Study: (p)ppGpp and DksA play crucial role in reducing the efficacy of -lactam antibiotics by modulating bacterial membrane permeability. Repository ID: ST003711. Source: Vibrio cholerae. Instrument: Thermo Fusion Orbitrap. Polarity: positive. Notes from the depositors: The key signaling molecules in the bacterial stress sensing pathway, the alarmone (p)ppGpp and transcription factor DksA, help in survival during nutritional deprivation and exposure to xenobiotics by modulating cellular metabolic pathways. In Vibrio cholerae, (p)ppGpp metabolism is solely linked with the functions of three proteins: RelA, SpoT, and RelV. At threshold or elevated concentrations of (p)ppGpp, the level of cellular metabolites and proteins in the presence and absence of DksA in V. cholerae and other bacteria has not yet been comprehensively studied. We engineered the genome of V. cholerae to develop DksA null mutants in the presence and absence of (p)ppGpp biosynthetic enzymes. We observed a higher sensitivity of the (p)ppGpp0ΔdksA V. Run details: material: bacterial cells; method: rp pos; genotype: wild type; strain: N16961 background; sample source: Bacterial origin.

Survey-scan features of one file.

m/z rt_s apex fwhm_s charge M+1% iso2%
359.1833 595 1.6e4 19 - - -
225.1825 595 1.5e4 35 - - -
72.0445 595 1.3e4 25 - - -
192.1312 595 1.3e4 35 - - -
250.2013 595 1.2e4 55 - - -
293.2102 596 3.1e4 23 - - -
337.0748 596 3.0e4 14 - - -
154.9557 596 3.0e4 40 - - -
369.1675 596 1.8e4 9 - - -
191.1795 596 1.8e4 11 - - -
341.1726 596 1.7e4 16 - - -
177.0070 596 1.6e4 10 - - -
227.1405 596 1.6e4 12 - - -
319.1904 596 1.5e4 19 - - -
159.9823 596 1.4e4 46 - - -
107.0856 596 1.4e4 16 - - -
361.3271 596 1.2e4 14 - - -
162.9914 598 4.6e4 26 - - -
320.3162 598 4.5e4 9 - - -
371.1628 598 4.3e4 33 - - -
175.1481 598 2.6e4 10 - - -
284.1857 598 2.3e4 16 - - -
261.1849 598 2.3e4 18 - - -
569.4890 598 2.2e4 21 - - -
331.1898 598 2.2e4 19 - - -
247.1695 600 5.0e4 14 - - -
459.3257 600 3.7e4 10 - - -
267.1955 600 3.1e4 12 - - -
257.1359 600 2.1e4 102 - - -
136.9542 600 1.8e4 44 - - -
656.4264 600 1.8e4 18 - - -
130.0863 600 1.2e4 12 - - -
381.2612 601 5.3e4 7 - - -
245.7332 601 4.9e4 9 - - -
635.4478 601 4.6e4 28 - - -
213.1849 601 4.5e4 63 - - -
628.4996 601 4.1e4 7 - - -
376.3058 601 3.9e4 7 - - -
589.4287 601 3.8e4 9 - - -
297.0825 601 2.8e4 39 - - -
